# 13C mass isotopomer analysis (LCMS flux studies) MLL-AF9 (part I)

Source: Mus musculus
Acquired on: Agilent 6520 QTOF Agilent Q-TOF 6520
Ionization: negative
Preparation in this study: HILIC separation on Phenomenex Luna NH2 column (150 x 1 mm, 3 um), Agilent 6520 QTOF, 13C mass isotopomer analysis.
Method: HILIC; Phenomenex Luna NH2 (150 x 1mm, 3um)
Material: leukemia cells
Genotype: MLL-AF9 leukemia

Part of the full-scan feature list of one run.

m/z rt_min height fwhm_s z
794.182 28.20 2.1e3 56 -
331.105 28.20 1.4e3 18 -
208.933 28.21 3.1e3 96 -
851.148 28.21 2.3e3 18 1
487.278 28.23 1.4e3 17 -
312.907 28.23 1.3e3 63 -
862.567 28.25 2.2e3 31 -
347.088 28.25 1.4e3 28 -
595.138 28.25 1.3e3 13 -
774.530 28.26 5.5e3 48 -
467.132 28.26 2.0e3 10 -
844.585 28.26 2.0e3 4 -
591.399 28.28 2.0e3 69 -
853.148 28.30 1.3e3 7 -
815.558 28.31 1.9e3 33 1
359.115 28.31 1.5e3 12 -
389.120 28.31 1.2e3 34 -
846.579 28.31 1.2e3 18 -
593.154 28.33 4.8e3 29 1
740.184 28.33 1.8e3 48 -
765.532 28.33 1.7e3 64 -
329.089 28.33 1.3e3 66 -
798.547 28.35 2.0e3 23 -
720.192 28.35 1.9e3 4 -
289.061 28.36 2.6e3 10 -
778.552 28.36 1.7e3 71 -
733.216 28.38 5.5e3 23 1
392.290 28.38 4.5e3 56 -
345.085 28.38 3.1e3 52 -
466.126 28.40 3.8e3 11 -
875.565 28.40 1.7e3 52 -
236.177 28.41 1.4e3 5 -
814.553 28.43 5.0e3 36 -
641.206 28.43 3.1e3 25 -
662.224 28.46 3.4e3 21 -
583.201 28.48 1.8e3 23 1
162.838 28.48 1.8e3 88 -
487.281 28.48 1.2e3 24 -
463.143 28.50 4.5e3 24 1
793.180 28.50 3.5e3 59 -
176.046 28.51 1.3e3 8 -
652.140 28.53 1.5e3 39 -
800.544 28.55 5.2e3 44 -
910.141 28.55 2.5e3 36 -
653.113 28.56 1.9e3 36 -
593.130 28.58 1.9e3 103 -
742.529 28.58 1.8e3 102 -
780.473 28.58 1.2e3 19 1
345.089 28.60 3.3e3 15 -
773.546 28.60 2.5e3 61 -
911.140 28.60 1.7e3 28 1
804.570 28.60 1.7e3 204 -
447.227 28.60 1.3e3 32 -
907.139 28.61 4.8e3 35 1
915.586 28.61 3.5e3 27 -
795.189 28.61 1.7e3 41 -
388.131 28.61 1.4e3 48 -
347.088 28.61 1.4e3 26 -
210.929 28.61 1.3e3 16 -
931.992 28.61 1.2e3 36 -
651.137 28.63 4.4e3 33 -
331.266 28.63 3.6e3 62 -
801.552 28.63 3.3e3 52 -
331.105 28.63 1.3e3 11 -
649.136 28.65 5.8e3 36 -
582.075 28.65 1.6e3 78 -
176.043 28.65 1.4e3 23 -
525.139 28.65 1.3e3 32 -
802.571 28.66 1.8e3 69 1
617.149 28.66 1.7e3 16 -
801.133 28.66 1.7e3 40 -
329.149 28.66 1.3e3 28 -
861.223 28.68 3.7e3 20 1
326.034 28.68 2.4e3 138 -
467.128 28.68 2.3e3 27 -
274.051 28.68 1.9e3 128 -
807.234 28.68 1.4e3 33 1
667.174 28.68 1.4e3 14 -
371.241 28.68 1.3e3 22 -
650.138 28.70 3.5e3 30 -
652.136 28.71 1.8e3 29 -
261.056 28.71 1.5e3 57 -
389.120 28.71 1.3e3 24 -
862.604 28.73 2.0e3 58 -
331.100 28.73 1.4e3 29 -
543.100 28.73 1.4e3 60 -
771.192 28.75 2.5e3 31 -
741.526 28.76 5.5e3 111 -
339.198 28.76 2.4e3 145 1
772.544 28.78 4.8e3 65 -
913.243 28.78 3.7e3 68 1
617.417 28.78 2.3e3 78 -
931.486 28.78 1.3e3 35 -
701.173 28.80 1.8e3 27 -
772.196 28.80 1.4e3 24 -
811.962 28.80 1.4e3 33 1
446.238 28.81 2.0e3 27 -
852.508 28.81 1.3e3 81 -
854.526 28.81 1.2e3 45 -
289.058 28.83 3.2e3 130 -
705.993 28.83 2.3e3 10 -
721.219 28.83 2.0e3 27 -
359.116 28.83 1.6e3 23 -
878.600 28.83 1.2e3 19 -
297.153 28.85 2.2e3 11 -
662.207 28.85 1.2e3 24 -
722.199 28.86 2.5e3 26 1
579.510 28.86 2.2e3 118 -
667.181 28.86 1.5e3 15 -
700.174 28.88 5.1e3 26 -
911.256 28.90 4.4e3 26 1
720.219 28.90 3.3e3 33 -
937.496 28.93 1.3e3 51 1
249.975 28.95 1.7e3 48 -
580.513 28.96 3.4e3 119 -
331.102 28.96 1.2e3 8 -
407.155 28.98 1.9e3 98 -
922.525 28.98 1.5e3 44 -
1047.213 28.98 1.2e3 58 1
232.923 29.00 1.8e3 32 -
392.293 29.00 1.6e3 46 -
330.976 29.00 1.2e3 76 -
359.120 29.01 1.4e3 7 -
673.250 29.03 3.9e3 26 1
211.078 29.03 1.8e3 42 -
561.314 29.03 1.4e3 46 -
581.516 29.05 2.1e3 107 -
174.954 29.05 1.4e3 50 -
176.046 29.05 1.4e3 9 -
417.321 29.06 5.3e3 18 1
878.601 29.06 1.7e3 47 -
922.192 29.08 1.4e3 55 -
241.217 29.08 1.3e3 31 -
921.524 29.10 2.8e3 38 -
840.564 29.10 2.2e3 63 1
923.190 29.11 1.6e3 57 3
345.090 29.13 3.2e3 12 -
981.148 29.13 1.3e3 70 -
921.190 29.15 1.9e3 53 -
733.216 29.15 1.7e3 47 1
193.054 29.15 1.3e3 25 -
467.138 29.16 1.8e3 20 -
1031.196 29.20 1.8e3 42 -
971.229 29.23 4.3e3 44 1
517.272 29.23 2.4e3 68 -
774.179 29.23 1.7e3 15 -
173.956 29.23 1.3e3 64 -
347.085 29.25 1.3e3 19 -
248.043 29.25 1.3e3 22 -
829.159 29.28 1.6e3 26 -
280.981 29.28 1.2e3 79 -
174.956 29.28 1.2e3 11 -
1027.197 29.30 5.3e3 51 1
888.619 29.30 1.5e3 34 -
983.282 29.30 1.4e3 16 -
445.133 29.31 2.3e3 10 -
915.244 29.31 1.9e3 69 -
983.272 29.31 1.5e3 33 1
735.233 29.31 1.5e3 22 -
769.194 29.33 4.9e3 53 1
772.205 29.33 2.5e3 45 -
869.589 29.35 1.2e3 32 -
973.219 29.35 1.2e3 58 -
981.276 29.36 1.6e3 40 1
516.277 29.36 1.4e3 13 -
771.200 29.38 4.3e3 50 -
1030.196 29.38 2.8e3 53 -
525.144 29.38 1.5e3 8 -
981.160 29.38 1.3e3 10 1
868.591 29.38 1.3e3 39 -
330.080 29.38 1.2e3 20 -
643.433 29.40 2.0e3 70 -
249.161 29.40 1.2e3 7 -
407.158 29.45 2.0e3 9 -
329.093 29.45 1.5e3 46 -
578.505 29.48 4.6e3 130 -
583.522 29.48 1.4e3 118 -
504.098 29.50 1.3e3 102 -
525.141 29.51 1.5e3 134 -
785.245 29.53 2.7e3 41 -
227.202 29.53 2.0e3 16 -
769.536 29.55 2.8e3 210 -
603.295 29.55 1.6e3 36 1
772.196 29.55 1.6e3 10 -
366.265 29.55 1.5e3 57 -
466.127 29.56 3.2e3 21 -
582.519 29.56 2.6e3 100 -
784.249 29.56 2.5e3 39 -
584.525 29.56 1.8e3 90 -
274.049 29.56 1.7e3 20 -
331.104 29.56 1.6e3 41 -
199.169 29.56 1.5e3 95 -
59.014 29.58 5.1e3 108 -
737.209 29.58 2.5e3 43 1
271.156 29.58 1.9e3 28 -
793.574 29.60 2.1e3 161 -
359.117 29.60 1.9e3 61 -
783.246 29.63 3.9e3 42 -
739.204 29.63 1.7e3 42 1
444.236 29.63 1.5e3 11 -
465.167 29.65 5.7e3 7 -
211.078 29.66 2.0e3 86 -
786.244 29.66 1.6e3 37 -
892.599 29.66 1.5e3 53 -
768.532 29.70 5.7e3 198 -
330.289 29.70 1.3e3 33 -
365.263 29.73 5.1e3 51 -
598.539 29.73 1.5e3 120 -
329.286 29.75 4.8e3 61 -
176.044 29.75 1.7e3 59 -
798.550 29.76 2.3e3 170 -
467.135 29.76 1.5e3 13 -
780.478 29.78 1.9e3 74 -
130.992 29.78 1.3e3 31 -
345.085 29.80 3.1e3 38 -
847.581 29.80 1.4e3 37 -
330.079 29.81 1.3e3 31 -
857.290 29.81 1.2e3 40 -
834.284 29.83 2.9e3 40 -
441.253 29.85 2.5e3 7 -
303.231 29.85 1.4e3 56 -
764.541 29.86 2.3e3 94 1
854.528 29.86 1.3e3 10 -
762.554 29.88 2.4e3 113 -
345.087 29.90 2.9e3 21 -
271.153 29.90 1.5e3 16 -
330.976 29.91 1.4e3 48 -
852.510 29.93 1.5e3 48 -
329.096 29.93 1.2e3 5 -
796.309 29.95 1.8e3 37 1
1041.247 29.95 1.4e3 72 -
856.301 29.95 1.4e3 36 -
1043.247 29.95 1.3e3 69 -
466.124 29.96 2.8e3 25 -
297.152 29.96 2.2e3 121 -
848.505 29.96 1.3e3 14 -
466.170 30.01 2.1e3 25 -
643.435 30.01 1.4e3 29 1
388.131 30.01 1.4e3 57 -
672.496 30.03 6.2e3 72 1
771.540 30.03 1.5e3 152 -
1042.249 30.03 1.2e3 65 -
274.051 30.06 1.7e3 53 -
854.522 30.06 1.2e3 17 -
227.200 30.08 1.9e3 171 -
330.977 30.08 1.4e3 41 -
847.557 30.11 1.5e3 13 -
593.259 30.11 1.5e3 31 1
1104.331 30.15 1.2e3 15 -
1101.337 30.16 1.8e3 23 -
256.235 30.16 1.3e3 76 -
407.155 30.18 1.7e3 48 -
674.502 30.20 1.5e3 10 1
329.092 30.20 1.5e3 29 -
441.255 30.21 2.4e3 5 -
303.231 30.23 1.4e3 19 -
1102.336 30.25 1.8e3 28 1
745.555 30.30 1.7e3 204 1
256.235 30.30 1.6e3 26 -
949.218 30.33 1.4e3 67 1
778.563 30.33 1.4e3 12 -
893.251 30.36 1.9e3 69 -
857.266 30.38 1.2e3 38 -
516.153 30.40 1.2e3 32 -
846.569 30.41 3.5e3 36 -
864.591 30.41 2.2e3 24 -
762.540 30.43 1.2e3 11 -
441.256 30.45 2.7e3 12 -
702.512 30.46 1.7e3 66 -
407.155 30.53 1.9e3 104 -
774.160 30.53 1.2e3 6 -
466.146 30.56 2.4e3 13 -
903.303 30.60 2.8e3 37 1
347.087 30.60 1.3e3 36 -
268.153 30.60 1.2e3 32 -
444.240 30.60 1.2e3 31 -
815.565 30.61 2.0e3 79 -
850.589 30.63 2.2e3 69 -
467.145 30.65 1.4e3 12 -
906.304 30.65 1.2e3 38 -
121.030 30.66 1.9e3 181 -
777.563 30.66 1.7e3 64 -
176.044 30.66 1.5e3 40 -
854.527 30.66 1.2e3 25 -
674.507 30.68 2.0e3 101 -
325.181 30.68 2.0e3 8 -
764.558 30.68 1.6e3 30 1
274.053 30.68 1.6e3 23 -
816.571 30.70 1.2e3 30 -
293.172 30.71 1.5e3 6 -
869.610 30.71 1.2e3 43 -
849.585 30.75 3.9e3 72 -
331.101 30.78 1.3e3 55 -
211.078 30.81 1.6e3 41 -
466.124 30.86 2.3e3 12 -
703.507 30.86 1.4e3 97 -
1163.303 30.86 1.2e3 92 -
852.517 30.88 1.5e3 69 1
814.562 30.90 3.3e3 82 -
877.601 30.90 1.4e3 48 -
265.147 30.93 1.5e3 79 -
463.326 30.93 1.4e3 17 -
771.549 30.95 1.5e3 6 -
256.235 30.96 1.4e3 122 -
297.150 30.96 1.3e3 28 -
279.232 30.96 1.2e3 37 -
705.991 30.98 3.1e3 4 -
876.617 31.00 1.4e3 48 -
1161.305 31.01 1.2e3 94 -
289.056 31.03 2.8e3 16 -
467.144 31.03 1.2e3 10 -
345.085 31.05 3.0e3 13 -
752.534 31.06 2.3e3 75 -
389.306 31.06 1.7e3 14 -
328.029 31.06 1.3e3 12 -
326.032 31.08 2.3e3 13 -
389.310 31.08 1.4e3 6 -
133.052 31.08 1.4e3 103 -
561.320 31.10 2.5e3 77 -
261.055 31.10 1.6e3 59 -
328.034 31.10 1.4e3 43 -
339.197 31.10 1.3e3 10 -
331.099 31.11 1.7e3 11 -
870.600 31.11 1.6e3 44 -
756.472 31.18 1.8e3 54 1
248.044 31.18 1.4e3 18 -
525.319 31.20 5.5e3 37 1
542.469 31.20 2.3e3 93 -
771.561 31.20 1.4e3 61 -
138.019 31.20 1.3e3 221 -
868.604 31.21 2.0e3 102 -
572.479 31.21 1.8e3 181 1
463.325 31.23 1.9e3 32 -
816.576 31.23 1.3e3 95 -
388.130 31.25 1.6e3 80 -
702.522 31.25 1.3e3 16 -
516.152 31.30 1.5e3 67 -
586.500 31.31 1.8e3 123 -
325.179 31.33 1.4e3 6 -
439.282 31.35 2.3e3 54 1
359.117 31.36 1.8e3 93 -
330.916 31.36 1.2e3 17 -
519.272 31.38 2.4e3 77 -
539.323 31.40 1.9e3 61 -
359.113 31.40 1.6e3 11 -
290.064 31.40 1.3e3 17 -
479.305 31.41 1.2e3 34 -
880.538 31.41 1.2e3 15 -
329.091 31.43 1.7e3 66 -
593.127 31.43 1.7e3 13 -
639.209 31.43 1.4e3 34 -
271.155 31.45 2.0e3 162 -
802.566 31.46 2.9e3 94 -
467.121 31.46 1.5e3 7 -
230.986 31.46 1.3e3 15 -
770.549 31.48 3.1e3 285 -
870.615 31.48 1.8e3 96 1
775.556 31.50 2.5e3 134 -
423.088 31.50 1.6e3 9 -
728.527 31.51 2.3e3 74 -
211.079 31.51 1.4e3 16 -
803.573 31.53 2.1e3 84 -
701.522 31.55 3.3e3 154 -
329.087 31.56 1.6e3 15 -
765.582 31.56 1.5e3 68 -
729.528 31.56 1.3e3 71 -
726.536 31.58 4.4e3 116 -
466.169 31.61 1.9e3 7 -
878.538 31.63 1.5e3 50 -
331.102 31.65 1.8e3 40 -
445.227 31.70 2.0e3 17 1
776.561 31.70 1.4e3 78 -
716.185 31.70 1.2e3 92 -
289.058 31.71 2.9e3 230 -
325.183 31.71 1.4e3 32 -
331.105 31.73 1.7e3 13 -
824.568 31.78 2.3e3 168 -
778.560 31.78 1.7e3 166 -
286.101 31.78 1.2e3 57 -
176.044 31.80 1.6e3 60 -
1027.362 31.83 2.8e3 65 -
727.542 31.83 1.8e3 84 -
176.042 31.83 1.5e3 10 -
393.280 31.85 1.3e3 63 -
130.993 31.86 1.4e3 40 -
1026.362 31.90 4.8e3 67 -
771.570 31.90 1.6e3 97 -
217.031 31.90 1.3e3 72 -
599.444 31.91 1.5e3 105 -
211.076 31.91 1.5e3 43 -
211.079 31.93 1.3e3 17 -
288.067 31.95 1.2e3 65 -
257.924 31.96 1.4e3 36 -
774.553 31.98 3.8e3 151 -
823.565 32.03 6.2e3 175 -
479.172 32.03 1.8e3 207 -
681.526 32.03 1.4e3 48 -
389.122 32.03 1.3e3 30 -
466.141 32.05 2.6e3 12 -
639.210 32.05 1.2e3 11 -
